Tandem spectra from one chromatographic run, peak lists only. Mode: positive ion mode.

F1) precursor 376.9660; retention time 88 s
x=74.022 y=11
x=166.051 y=9
x=170.000 y=8
x=237.164 y=9
x=265.197 y=10
x=298.984 y=8
x=307.247 y=8
x=317.028 y=8
x=333.149 y=23
x=334.161 y=9
x=335.166 y=100
x=336.161 y=12
x=336.175 y=14
x=337.176 y=20
x=337.193 y=10
x=337.270 y=10
x=345.007 y=20
x=361.002 y=8

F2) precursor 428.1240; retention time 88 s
x=98.984 y=11
x=150.076 y=84
x=285.097 y=16
x=298.959 y=27
x=316.975 y=12
x=318.985 y=11
x=328.976 y=100
x=329.978 y=14
x=344.967 y=14
x=345.975 y=23
x=346.981 y=60
x=348.003 y=10
x=360.967 y=11
x=363.973 y=12
x=370.007 y=35
x=386.002 y=17
x=387.003 y=23
x=388.008 y=25

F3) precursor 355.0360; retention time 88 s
x=165.023 y=46
x=167.047 y=33
x=171.998 y=54
x=180.085 y=51
x=193.098 y=49
x=213.032 y=48
x=238.976 y=32
x=265.040 y=74
x=266.057 y=35
x=268.000 y=34
x=288.020 y=34
x=297.012 y=40
x=299.080 y=47
x=317.030 y=51
x=317.084 y=100
x=318.008 y=35
x=338.051 y=56
x=341.026 y=32

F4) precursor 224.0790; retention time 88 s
x=93.068 y=8
x=97.970 y=100
x=137.967 y=10
x=141.936 y=10
x=141.959 y=44
x=141.996 y=20
x=142.906 y=16
x=154.000 y=8
x=166.048 y=8
x=177.040 y=9
x=183.931 y=11
x=184.002 y=7
x=185.984 y=13
x=207.031 y=27
x=207.062 y=8
x=208.033 y=11
x=209.027 y=14
x=210.037 y=8

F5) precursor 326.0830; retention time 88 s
x=153.026 y=4
x=191.030 y=7
x=196.981 y=5
x=199.006 y=7
x=202.864 y=7
x=202.878 y=8
x=203.996 y=6
x=243.005 y=4
x=243.989 y=7
x=244.988 y=7
x=246.863 y=17
x=252.877 y=4
x=284.093 y=7
x=285.103 y=100
x=286.031 y=4
x=286.090 y=9
x=286.102 y=18
x=287.994 y=4

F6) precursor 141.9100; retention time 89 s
x=65.064 y=22
x=72.888 y=24
x=80.879 y=27
x=100.956 y=60
x=102.013 y=61
x=103.058 y=39
x=112.040 y=100
x=113.045 y=31
x=137.936 y=26

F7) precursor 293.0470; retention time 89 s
x=150.075 y=24
x=180.040 y=8
x=182.082 y=6
x=182.975 y=13
x=191.039 y=9
x=207.029 y=9
x=210.019 y=5
x=218.051 y=6
x=219.059 y=6
x=221.045 y=9
x=247.061 y=26
x=247.111 y=11
x=252.001 y=11
x=253.988 y=15
x=255.041 y=6
x=264.064 y=20
x=265.067 y=10
x=275.054 y=100

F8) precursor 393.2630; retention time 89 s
x=166.072 y=24
x=198.973 y=15
x=262.114 y=15
x=262.127 y=27
x=263.080 y=14
x=271.936 y=15
x=281.169 y=22
x=309.153 y=26
x=309.988 y=14
x=311.165 y=100
x=321.028 y=16
x=346.052 y=22
x=353.092 y=15
x=357.043 y=14
x=363.232 y=22
x=377.169 y=46
x=377.332 y=13
x=377.997 y=14

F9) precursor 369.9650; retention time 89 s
x=112.042 y=12
x=151.004 y=16
x=228.019 y=56
x=240.996 y=14
x=261.051 y=14
x=267.001 y=13
x=285.933 y=15
x=288.990 y=12
x=307.011 y=12
x=308.981 y=17
x=312.011 y=12
x=327.054 y=24
x=329.960 y=21
x=332.991 y=14
x=355.032 y=14
x=355.071 y=100
x=355.109 y=24
x=356.066 y=14

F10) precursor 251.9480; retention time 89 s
x=84.045 y=45
x=167.913 y=52
x=169.030 y=37
x=173.131 y=44
x=189.033 y=35
x=191.079 y=43
x=194.984 y=46
x=195.909 y=43
x=205.020 y=42
x=210.002 y=39
x=210.985 y=56
x=211.973 y=35
x=211.995 y=44
x=212.028 y=35
x=212.043 y=100
x=212.965 y=44
x=215.001 y=37
x=236.054 y=52

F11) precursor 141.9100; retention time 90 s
x=60.987 y=10
x=77.037 y=25
x=100.956 y=79
x=102.013 y=17
x=102.959 y=7
x=103.020 y=14
x=103.055 y=100
x=103.955 y=11
x=112.030 y=8
x=112.041 y=36
x=117.069 y=8
x=120.023 y=19
x=120.962 y=5
x=125.023 y=14
x=127.055 y=6
x=129.064 y=14
x=129.073 y=13
x=130.046 y=7

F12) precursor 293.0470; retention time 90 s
x=150.074 y=15
x=152.049 y=11
x=168.990 y=10
x=180.041 y=19
x=190.065 y=10
x=191.033 y=30
x=207.027 y=14
x=210.972 y=12
x=219.064 y=26
x=246.059 y=13
x=247.063 y=33
x=251.996 y=36
x=252.992 y=10
x=264.054 y=10
x=264.066 y=17
x=265.074 y=11
x=275.055 y=100
x=276.059 y=19

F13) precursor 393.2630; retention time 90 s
x=158.024 y=16
x=166.069 y=43
x=166.079 y=22
x=220.927 y=21
x=231.021 y=26
x=262.123 y=22
x=262.140 y=19
x=281.171 y=21
x=290.015 y=16
x=305.028 y=21
x=309.150 y=28
x=311.164 y=100
x=312.181 y=42
x=321.028 y=20
x=352.079 y=20
x=353.179 y=22
x=377.010 y=25
x=378.176 y=25

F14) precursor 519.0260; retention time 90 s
x=150.072 y=100
x=219.973 y=42
x=309.020 y=42
x=332.960 y=36
x=333.022 y=55
x=340.980 y=73
x=361.071 y=57
x=364.034 y=41
x=413.018 y=49
x=422.835 y=36
x=430.962 y=36
x=430.982 y=53
x=432.048 y=38
x=433.428 y=53
x=436.473 y=88
x=438.949 y=51
x=444.971 y=43
x=465.903 y=47

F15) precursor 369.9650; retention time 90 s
x=73.048 y=18
x=111.049 y=13
x=149.037 y=20
x=153.976 y=14
x=154.046 y=14
x=227.991 y=14
x=228.015 y=18
x=241.032 y=15
x=266.996 y=53
x=267.012 y=18
x=281.980 y=16
x=285.026 y=14
x=310.825 y=24
x=327.073 y=18
x=331.002 y=16
x=331.973 y=30
x=355.053 y=21
x=355.069 y=100

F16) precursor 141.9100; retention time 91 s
x=60.987 y=21
x=97.967 y=9
x=99.967 y=40
x=100.958 y=100
x=100.984 y=5
x=101.958 y=5
x=102.014 y=44
x=103.050 y=31
x=103.059 y=51
x=105.067 y=11
x=108.930 y=10
x=112.035 y=53
x=112.047 y=20
x=117.008 y=10
x=120.021 y=13
x=124.031 y=4
x=126.028 y=10
x=128.046 y=5

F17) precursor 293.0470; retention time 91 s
x=152.047 y=7
x=180.040 y=8
x=182.976 y=29
x=191.032 y=11
x=207.030 y=7
x=209.033 y=8
x=209.966 y=7
x=210.869 y=8
x=210.969 y=7
x=211.005 y=8
x=219.065 y=8
x=236.068 y=6
x=249.036 y=6
x=251.998 y=12
x=252.987 y=20
x=264.062 y=33
x=275.055 y=100
x=276.058 y=18

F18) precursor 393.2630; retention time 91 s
x=166.071 y=21
x=199.992 y=26
x=239.956 y=19
x=262.130 y=45
x=265.200 y=18
x=281.979 y=25
x=294.077 y=20
x=309.152 y=47
x=311.165 y=100
x=311.180 y=34
x=321.031 y=24
x=333.017 y=24
x=333.038 y=20
x=352.146 y=25
x=353.178 y=27
x=354.016 y=23
x=377.164 y=31
x=377.329 y=23

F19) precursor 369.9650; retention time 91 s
x=126.980 y=11
x=169.994 y=12
x=212.985 y=23
x=218.865 y=11
x=237.099 y=9
x=248.980 y=10
x=261.050 y=32
x=263.020 y=10
x=263.787 y=9
x=267.001 y=53
x=268.000 y=23
x=268.011 y=11
x=289.042 y=18
x=293.074 y=10
x=310.043 y=12
x=330.053 y=10
x=334.128 y=12
x=355.072 y=100

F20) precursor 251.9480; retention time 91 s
x=167.022 y=39
x=167.990 y=40
x=168.968 y=44
x=168.987 y=44
x=169.001 y=82
x=179.038 y=38
x=189.062 y=85
x=192.043 y=41
x=210.021 y=76
x=210.995 y=65
x=211.049 y=39
x=212.003 y=40
x=212.982 y=48
x=213.050 y=92
x=214.007 y=53
x=235.129 y=53
x=236.052 y=100
x=236.105 y=40

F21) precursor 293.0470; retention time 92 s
x=136.033 y=9
x=182.976 y=8
x=191.036 y=29
x=191.075 y=8
x=207.033 y=9
x=207.993 y=7
x=208.033 y=8
x=236.066 y=18
x=247.061 y=19
x=251.997 y=21
x=252.997 y=8
x=253.027 y=9
x=255.000 y=8
x=255.028 y=9
x=264.054 y=16
x=264.067 y=20
x=265.062 y=10
x=275.054 y=100

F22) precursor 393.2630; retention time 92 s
x=131.971 y=15
x=153.071 y=12
x=166.079 y=17
x=195.052 y=13
x=218.991 y=12
x=219.976 y=15
x=262.127 y=55
x=263.124 y=16
x=278.100 y=12
x=309.150 y=24
x=311.170 y=100
x=311.196 y=11
x=317.015 y=19
x=317.031 y=12
x=321.006 y=14
x=377.018 y=14
x=377.170 y=19
x=377.315 y=34

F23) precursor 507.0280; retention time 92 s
x=147.069 y=46
x=329.105 y=49
x=336.040 y=48
x=344.998 y=48
x=348.968 y=44
x=356.900 y=55
x=360.996 y=54
x=363.989 y=65
x=440.009 y=53
x=443.054 y=61
x=446.019 y=53
x=448.943 y=54
x=472.090 y=46
x=473.049 y=49
x=473.089 y=50
x=474.062 y=100
x=488.085 y=46
x=492.045 y=56

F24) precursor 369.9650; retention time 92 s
x=127.060 y=17
x=138.060 y=12
x=148.966 y=11
x=170.976 y=12
x=195.072 y=19
x=209.032 y=12
x=227.016 y=11
x=239.903 y=14
x=247.936 y=15
x=263.975 y=13
x=266.999 y=97
x=281.046 y=19
x=290.988 y=14
x=294.972 y=15
x=310.078 y=11
x=331.000 y=16
x=349.075 y=19
x=355.070 y=100

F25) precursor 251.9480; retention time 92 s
x=126.981 y=70
x=168.997 y=72
x=179.041 y=89
x=179.097 y=89
x=192.979 y=99
x=193.045 y=66
x=193.062 y=62
x=207.059 y=64
x=210.992 y=76
x=211.005 y=100
x=211.061 y=74
x=211.081 y=78
x=212.077 y=72
x=213.046 y=63
x=213.069 y=74
x=214.024 y=77
x=233.047 y=76
x=236.057 y=68

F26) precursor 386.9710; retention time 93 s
x=104.026 y=19
x=147.094 y=18
x=188.888 y=17
x=254.789 y=18
x=261.973 y=19
x=261.985 y=20
x=293.018 y=29
x=298.999 y=100
x=300.971 y=17
x=303.000 y=34
x=303.961 y=19
x=304.212 y=17
x=304.987 y=17
x=327.204 y=18
x=328.401 y=17
x=341.016 y=44
x=344.966 y=17
x=354.652 y=31

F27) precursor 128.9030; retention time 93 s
x=72.934 y=29
x=103.052 y=17
x=104.049 y=27
x=112.035 y=100
x=113.046 y=21

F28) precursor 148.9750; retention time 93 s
x=66.042 y=24
x=86.020 y=30
x=88.987 y=19
x=92.985 y=9
x=93.030 y=16
x=93.067 y=24
x=102.089 y=12
x=109.068 y=26
x=110.041 y=11
x=121.024 y=20
x=121.034 y=27
x=121.067 y=12
x=124.054 y=10
x=130.010 y=29
x=134.061 y=100
x=135.033 y=21
x=135.052 y=12
x=135.069 y=11

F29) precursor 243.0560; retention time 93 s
x=132.946 y=53
x=158.027 y=60
x=161.134 y=86
x=165.068 y=58
x=171.055 y=50
x=181.099 y=86
x=184.860 y=61
x=190.056 y=72
x=199.003 y=49
x=199.121 y=57
x=204.111 y=53
x=206.044 y=83
x=210.993 y=100
x=211.092 y=56
x=219.069 y=54
x=224.090 y=70
x=228.099 y=63
x=229.061 y=53

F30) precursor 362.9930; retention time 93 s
x=74.025 y=55
x=162.000 y=28
x=166.055 y=60
x=171.140 y=34
x=199.994 y=28
x=234.987 y=34
x=236.982 y=48
x=239.996 y=31
x=265.119 y=85
x=277.020 y=32
x=281.126 y=41
x=281.994 y=35
x=283.145 y=100
x=304.967 y=55
x=305.060 y=33
x=321.017 y=32
x=322.011 y=29
x=323.037 y=33

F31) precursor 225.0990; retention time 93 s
x=93.073 y=13
x=97.969 y=100
x=123.042 y=18
x=137.964 y=15
x=138.972 y=21
x=139.043 y=17
x=139.977 y=12
x=141.961 y=56
x=141.995 y=15
x=142.906 y=36
x=165.054 y=15
x=183.930 y=13
x=187.946 y=13
x=207.030 y=32
x=207.119 y=12
x=208.068 y=16
x=208.095 y=18
x=209.031 y=14

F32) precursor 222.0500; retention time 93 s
x=79.056 y=8
x=91.057 y=7
x=97.969 y=100
x=113.967 y=16
x=136.017 y=8
x=141.960 y=44
x=142.906 y=20
x=151.040 y=7
x=158.973 y=10
x=161.141 y=10
x=165.052 y=14
x=183.933 y=13
x=204.086 y=15
x=205.087 y=18
x=206.046 y=9
x=207.017 y=10
x=207.030 y=23
x=207.041 y=14

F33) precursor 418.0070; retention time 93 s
x=248.090 y=42
x=288.983 y=36
x=305.025 y=20
x=316.972 y=18
x=331.019 y=16
x=333.978 y=21
x=334.977 y=29
x=335.028 y=100
x=336.041 y=21
x=339.194 y=50
x=358.008 y=20
x=361.020 y=22
x=377.328 y=43
x=378.324 y=22
x=379.007 y=28
x=379.029 y=48
x=379.076 y=26
x=380.023 y=19

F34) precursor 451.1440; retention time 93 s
x=243.000 y=36
x=275.054 y=100
x=315.006 y=82
x=318.991 y=40
x=328.971 y=73
x=330.986 y=41
x=336.980 y=56
x=346.977 y=50
x=346.992 y=59
x=349.989 y=43
x=350.973 y=61
x=351.119 y=54
x=370.003 y=52
x=374.978 y=80
x=392.990 y=38
x=407.029 y=36
x=408.163 y=35
x=413.264 y=47

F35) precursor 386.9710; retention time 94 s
x=146.981 y=20
x=183.011 y=26
x=213.006 y=30
x=214.011 y=36
x=238.063 y=29
x=257.988 y=28
x=278.982 y=25
x=286.978 y=30
x=298.989 y=100
x=299.009 y=77
x=300.006 y=41
x=300.991 y=32
x=305.976 y=97
x=331.019 y=23
x=342.048 y=22
x=347.973 y=22
x=348.026 y=24
x=368.227 y=26

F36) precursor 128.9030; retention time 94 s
x=72.940 y=31
x=90.044 y=45
x=103.058 y=94
x=109.054 y=60
x=111.028 y=43
x=112.040 y=100
x=113.964 y=60

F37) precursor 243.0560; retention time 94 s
x=70.071 y=43
x=128.061 y=51
x=158.077 y=46
x=158.977 y=49
x=163.963 y=56
x=167.963 y=48
x=181.090 y=53
x=181.097 y=90
x=192.986 y=68
x=199.121 y=100
x=201.102 y=57
x=203.003 y=60
x=206.039 y=52
x=217.041 y=45
x=223.023 y=47
x=228.042 y=69
x=229.102 y=65
x=238.897 y=47

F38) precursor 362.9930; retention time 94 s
x=72.081 y=18
x=75.030 y=18
x=126.986 y=18
x=166.053 y=100
x=171.147 y=35
x=201.957 y=38
x=219.958 y=24
x=234.997 y=19
x=265.120 y=29
x=275.021 y=41
x=278.008 y=19
x=281.149 y=20
x=283.140 y=30
x=310.010 y=25
x=311.243 y=21
x=323.133 y=28
x=325.133 y=51
x=348.039 y=20

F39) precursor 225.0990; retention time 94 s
x=97.970 y=100
x=113.965 y=20
x=124.893 y=17
x=137.964 y=16
x=138.973 y=13
x=139.978 y=21
x=141.962 y=39
x=142.001 y=11
x=142.905 y=20
x=165.039 y=12
x=165.055 y=28
x=172.109 y=10
x=183.034 y=14
x=183.933 y=19
x=183.968 y=11
x=187.017 y=13
x=193.048 y=16
x=201.039 y=12

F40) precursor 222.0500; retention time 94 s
x=56.943 y=7
x=91.051 y=6
x=97.969 y=100
x=100.930 y=7
x=113.966 y=13
x=138.971 y=13
x=139.977 y=7
x=139.987 y=12
x=140.965 y=6
x=141.959 y=30
x=142.908 y=7
x=142.957 y=6
x=165.053 y=5
x=178.064 y=5
x=181.992 y=8
x=183.931 y=12
x=204.088 y=11
x=207.031 y=27

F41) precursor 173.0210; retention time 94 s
x=106.993 y=25
x=112.956 y=100
x=113.964 y=30
x=116.977 y=68
x=129.070 y=27
x=130.067 y=24
x=130.148 y=24
x=130.956 y=29
x=132.043 y=35
x=134.976 y=22
x=136.068 y=28
x=136.988 y=27
x=141.017 y=21
x=145.063 y=30
x=146.061 y=25
x=154.108 y=35
x=154.900 y=26
x=160.038 y=17

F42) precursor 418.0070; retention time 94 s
x=191.026 y=27
x=272.986 y=27
x=276.987 y=19
x=316.975 y=35
x=317.055 y=18
x=333.007 y=21
x=334.968 y=21
x=334.984 y=44
x=335.027 y=91
x=336.043 y=21
x=337.176 y=22
x=339.198 y=69
x=361.012 y=38
x=377.324 y=100
x=377.967 y=27
x=378.014 y=25
x=379.003 y=27
x=379.021 y=42

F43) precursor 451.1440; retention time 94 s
x=124.042 y=25
x=161.013 y=21
x=275.039 y=41
x=276.055 y=27
x=288.987 y=18
x=316.992 y=21
x=328.974 y=100
x=344.986 y=25
x=346.969 y=18
x=346.986 y=44
x=347.987 y=21
x=350.978 y=47
x=351.122 y=35
x=369.000 y=23
x=373.972 y=25
x=374.994 y=25
x=389.009 y=32
x=413.268 y=27

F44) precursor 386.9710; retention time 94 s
x=182.978 y=25
x=199.070 y=43
x=254.966 y=24
x=261.965 y=28
x=261.980 y=55
x=266.992 y=29
x=275.012 y=25
x=282.904 y=28
x=298.996 y=100
x=299.021 y=71
x=299.995 y=48
x=305.966 y=73
x=314.935 y=30
x=345.040 y=28
x=348.990 y=31
x=349.006 y=38
x=349.064 y=37
x=349.981 y=26

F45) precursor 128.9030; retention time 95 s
x=71.047 y=45
x=103.054 y=88
x=104.050 y=36
x=106.120 y=51
x=111.048 y=62
x=113.967 y=100
x=115.050 y=65
x=116.066 y=88

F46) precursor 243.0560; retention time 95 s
x=116.961 y=40
x=132.081 y=45
x=138.069 y=37
x=151.039 y=54
x=161.062 y=32
x=164.962 y=40
x=165.073 y=40
x=173.966 y=34
x=180.065 y=31
x=181.068 y=50
x=183.005 y=47
x=189.020 y=60
x=199.018 y=40
x=200.970 y=50
x=201.052 y=34
x=202.064 y=100
x=203.082 y=50
x=218.046 y=47

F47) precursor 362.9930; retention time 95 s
x=72.079 y=40
x=102.052 y=32
x=147.044 y=21
x=149.029 y=36
x=166.054 y=100
x=190.967 y=32
x=207.042 y=18
x=219.001 y=24
x=232.979 y=36
x=265.125 y=41
x=267.990 y=21
x=283.138 y=31
x=305.029 y=30
x=312.855 y=31
x=317.049 y=24
x=321.014 y=42
x=323.020 y=24
x=323.144 y=17

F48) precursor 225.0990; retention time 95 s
x=77.045 y=10
x=97.969 y=100
x=98.967 y=11
x=100.938 y=10
x=113.960 y=19
x=137.965 y=18
x=139.980 y=12
x=141.958 y=38
x=142.909 y=11
x=165.054 y=18
x=167.030 y=10
x=179.040 y=10
x=183.932 y=19
x=192.983 y=15
x=201.048 y=15
x=206.083 y=12
x=207.032 y=52
x=208.035 y=11

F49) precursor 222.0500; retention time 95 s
x=97.968 y=100
x=113.963 y=16
x=126.984 y=11
x=138.960 y=10
x=139.978 y=12
x=141.933 y=16
x=141.959 y=52
x=142.907 y=21
x=165.057 y=19
x=178.047 y=12
x=179.128 y=12
x=182.977 y=11
x=183.933 y=29
x=183.941 y=17
x=204.087 y=38
x=205.018 y=13
x=206.084 y=12
x=207.028 y=56

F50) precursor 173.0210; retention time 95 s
x=67.051 y=18
x=71.928 y=22
x=89.940 y=52
x=95.038 y=19
x=123.046 y=20
x=130.063 y=100
x=130.071 y=40
x=130.966 y=21
x=131.927 y=31
x=140.081 y=33
x=146.058 y=69
x=148.068 y=45
x=148.084 y=50
x=154.039 y=44
x=154.063 y=24
x=156.042 y=18
x=158.016 y=20
x=158.058 y=54

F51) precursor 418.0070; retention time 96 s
x=166.051 y=13
x=290.882 y=12
x=305.024 y=14
x=316.967 y=13
x=316.988 y=16
x=321.015 y=16
x=333.033 y=17
x=333.977 y=12
x=334.984 y=48
x=335.026 y=100
x=336.031 y=28
x=337.185 y=31
x=339.197 y=19
x=351.978 y=12
x=361.000 y=13
x=376.999 y=18
x=377.329 y=61
x=379.016 y=47

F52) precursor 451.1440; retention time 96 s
x=174.981 y=31
x=275.053 y=46
x=292.031 y=22
x=292.972 y=27
x=304.972 y=22
x=328.971 y=97
x=330.992 y=51
x=332.006 y=31
x=334.095 y=60
x=346.982 y=82
x=351.116 y=90
x=368.994 y=42
x=374.984 y=100
x=376.929 y=23
x=392.064 y=22
x=392.992 y=35
x=408.161 y=63
x=413.268 y=77

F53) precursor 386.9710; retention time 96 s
x=111.077 y=27
x=146.971 y=40
x=184.031 y=24
x=254.968 y=42
x=257.995 y=37
x=261.976 y=68
x=262.985 y=53
x=285.038 y=28
x=287.034 y=31
x=298.008 y=24
x=298.997 y=100
x=300.980 y=31
x=305.982 y=35
x=321.021 y=36
x=346.021 y=27
x=346.997 y=30
x=347.087 y=29
x=371.094 y=32

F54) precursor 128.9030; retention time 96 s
x=95.022 y=62
x=100.025 y=64
x=103.056 y=100
x=113.958 y=38

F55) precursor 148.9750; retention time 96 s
x=65.041 y=15
x=93.033 y=17
x=110.042 y=19
x=110.966 y=15
x=111.963 y=16
x=121.025 y=44
x=121.049 y=13
x=121.063 y=44
x=124.074 y=34
x=130.003 y=14
x=130.039 y=15
x=131.062 y=55
x=132.039 y=15
x=133.052 y=21
x=134.059 y=100
x=135.031 y=83
x=135.104 y=25
x=137.054 y=21

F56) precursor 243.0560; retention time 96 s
x=87.045 y=64
x=144.105 y=53
x=144.967 y=59
x=151.101 y=57
x=160.975 y=55
x=173.072 y=84
x=178.029 y=51
x=180.070 y=59
x=191.074 y=53
x=210.995 y=63
x=212.058 y=65
x=218.057 y=55
x=224.090 y=57
x=225.090 y=64
x=227.115 y=100
x=228.045 y=72
x=229.044 y=55
x=243.053 y=86

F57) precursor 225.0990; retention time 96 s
x=77.042 y=7
x=97.969 y=100
x=113.964 y=22
x=139.980 y=16
x=140.999 y=7
x=141.959 y=45
x=141.994 y=14
x=142.904 y=14
x=165.056 y=14
x=183.006 y=9
x=183.933 y=19
x=185.023 y=7
x=192.978 y=11
x=193.052 y=8
x=201.043 y=12
x=207.032 y=30
x=208.067 y=12
x=225.103 y=7

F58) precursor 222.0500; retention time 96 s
x=79.053 y=8
x=97.969 y=100
x=113.966 y=13
x=138.979 y=8
x=139.982 y=20
x=140.965 y=11
x=141.958 y=33
x=142.906 y=10
x=152.054 y=11
x=165.052 y=9
x=179.037 y=9
x=180.064 y=9
x=181.991 y=9
x=183.930 y=23
x=186.071 y=8
x=204.088 y=58
x=207.029 y=26
x=208.028 y=9

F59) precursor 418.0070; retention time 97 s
x=166.048 y=17
x=248.092 y=21
x=316.978 y=39
x=321.011 y=24
x=333.013 y=50
x=334.987 y=80
x=335.027 y=71
x=335.041 y=26
x=335.991 y=16
x=336.017 y=28
x=336.986 y=15
x=361.007 y=50
x=376.016 y=21
x=377.010 y=18
x=377.325 y=100
x=378.328 y=16
x=379.008 y=56
x=379.031 y=32

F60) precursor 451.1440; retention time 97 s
x=172.858 y=27
x=247.968 y=23
x=275.054 y=66
x=328.980 y=49
x=329.973 y=29
x=330.989 y=33
x=344.171 y=21
x=346.979 y=60
x=349.988 y=22
x=351.122 y=41
x=368.987 y=40
x=374.969 y=71
x=374.991 y=26
x=390.153 y=42
x=392.989 y=49
x=408.158 y=70
x=409.001 y=33
x=413.265 y=100

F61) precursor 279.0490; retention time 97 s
x=136.062 y=100
x=137.065 y=3
x=201.046 y=28
x=202.050 y=3

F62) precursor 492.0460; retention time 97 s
x=268.099 y=35
x=298.988 y=40
x=321.144 y=37
x=345.068 y=43
x=345.968 y=64
x=367.007 y=44
x=374.990 y=55
x=401.969 y=33
x=413.788 y=36
x=415.098 y=40
x=416.017 y=100
x=434.988 y=34
x=440.244 y=87
x=457.068 y=51
x=458.058 y=35
x=473.062 y=53
x=474.063 y=86
x=475.084 y=56

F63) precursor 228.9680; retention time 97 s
x=101.966 y=27
x=112.970 y=29
x=129.954 y=25
x=153.061 y=29
x=154.100 y=36
x=169.019 y=37
x=172.106 y=73
x=184.100 y=100
x=187.978 y=28
x=188.029 y=64
x=189.985 y=49
x=193.047 y=35
x=199.092 y=27
x=201.050 y=38
x=202.050 y=28
x=211.032 y=30
x=211.159 y=38
x=212.124 y=30

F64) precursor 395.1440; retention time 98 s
x=140.997 y=5
x=149.035 y=6
x=149.044 y=6
x=165.001 y=6
x=166.072 y=100
x=167.077 y=7
x=250.098 y=8
x=262.130 y=26
x=263.136 y=6
x=278.094 y=10
x=310.040 y=5
x=321.011 y=7
x=355.083 y=9
x=377.010 y=9
x=377.128 y=5
x=377.172 y=14
x=377.318 y=8
x=379.189 y=5

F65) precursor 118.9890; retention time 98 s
x=60.986 y=33
x=65.012 y=9
x=67.028 y=11
x=90.040 y=6
x=92.018 y=13
x=92.029 y=24
x=94.060 y=10
x=103.055 y=100

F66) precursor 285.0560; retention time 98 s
x=136.060 y=51
x=137.064 y=31
x=139.979 y=21
x=169.989 y=62
x=171.991 y=20
x=197.983 y=45
x=242.100 y=38
x=242.996 y=26
x=243.029 y=20
x=243.990 y=100
x=245.983 y=24
x=266.054 y=20
x=266.092 y=23
x=266.106 y=44
x=267.102 y=49
x=268.117 y=52
x=268.971 y=24
x=268.986 y=18

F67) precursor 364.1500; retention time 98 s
x=72.080 y=96
x=74.023 y=80
x=75.026 y=22
x=141.002 y=22
x=149.028 y=50
x=166.055 y=100
x=181.995 y=33
x=183.012 y=37
x=196.991 y=21
x=208.141 y=30
x=209.954 y=34
x=217.986 y=22
x=218.048 y=23
x=265.117 y=40
x=283.131 y=34
x=290.959 y=21
x=323.033 y=25
x=325.144 y=25

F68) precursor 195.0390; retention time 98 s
x=72.938 y=5
x=107.925 y=8
x=110.074 y=4
x=111.979 y=4
x=112.988 y=7
x=113.957 y=4
x=113.963 y=12
x=114.951 y=4
x=138.067 y=100
x=139.069 y=6
x=153.044 y=5
x=153.083 y=6
x=154.053 y=7
x=155.976 y=13
x=155.993 y=4
x=156.062 y=4
x=178.098 y=5
x=179.047 y=4

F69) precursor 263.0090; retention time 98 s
x=152.043 y=55
x=168.023 y=46
x=178.982 y=29
x=179.034 y=33
x=180.043 y=29
x=182.978 y=31
x=183.972 y=30
x=190.066 y=31
x=191.073 y=40
x=201.123 y=53
x=207.031 y=56
x=207.066 y=47
x=207.093 y=30
x=208.031 y=39
x=220.981 y=31
x=235.063 y=73
x=236.065 y=100
x=245.051 y=62

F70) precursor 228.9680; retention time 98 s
x=95.048 y=40
x=112.968 y=76
x=123.070 y=74
x=130.978 y=51
x=138.035 y=51
x=148.990 y=44
x=150.978 y=41
x=152.069 y=100
x=167.033 y=36
x=168.044 y=55
x=173.115 y=51
x=177.067 y=36
x=187.107 y=35
x=193.048 y=74
x=198.082 y=41
x=202.082 y=39
x=213.025 y=39
x=213.042 y=35

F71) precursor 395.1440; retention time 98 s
x=166.072 y=63
x=183.012 y=36
x=224.976 y=14
x=227.001 y=25
x=250.099 y=18
x=253.055 y=14
x=262.128 y=100
x=266.114 y=16
x=278.100 y=14
x=279.007 y=18
x=298.050 y=23
x=310.051 y=14
x=353.181 y=18
x=355.102 y=14
x=377.152 y=18
x=377.174 y=24
x=378.152 y=17
x=380.121 y=16

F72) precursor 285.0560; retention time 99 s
x=136.062 y=36
x=137.063 y=20
x=139.982 y=12
x=197.984 y=15
x=200.006 y=18
x=204.955 y=17
x=205.986 y=11
x=224.090 y=13
x=242.099 y=25
x=243.003 y=21
x=243.029 y=14
x=243.990 y=19
x=266.100 y=47
x=267.101 y=40
x=267.114 y=15
x=268.025 y=16
x=268.119 y=100
x=268.977 y=58

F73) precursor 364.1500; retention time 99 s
x=74.022 y=64
x=166.050 y=95
x=183.009 y=59
x=198.962 y=50
x=198.986 y=57
x=205.005 y=59
x=265.127 y=56
x=279.024 y=58
x=279.260 y=53
x=289.064 y=51
x=292.957 y=55
x=300.200 y=75
x=301.023 y=85
x=321.016 y=86
x=326.139 y=78
x=327.038 y=59
x=345.014 y=100
x=347.082 y=52

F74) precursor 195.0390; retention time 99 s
x=72.939 y=11
x=110.070 y=4
x=112.992 y=5
x=113.936 y=4
x=113.964 y=15
x=114.948 y=7
x=137.985 y=4
x=138.066 y=100
x=138.144 y=5
x=139.068 y=8
x=146.007 y=6
x=153.109 y=5
x=157.988 y=5
x=160.039 y=4
x=163.065 y=4
x=168.070 y=4
x=176.068 y=5
x=181.018 y=4

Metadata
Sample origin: Lecanicillium psalliotae
Instrument: Xevo TQ MS
Strain: H35
Medium: brown rice
Data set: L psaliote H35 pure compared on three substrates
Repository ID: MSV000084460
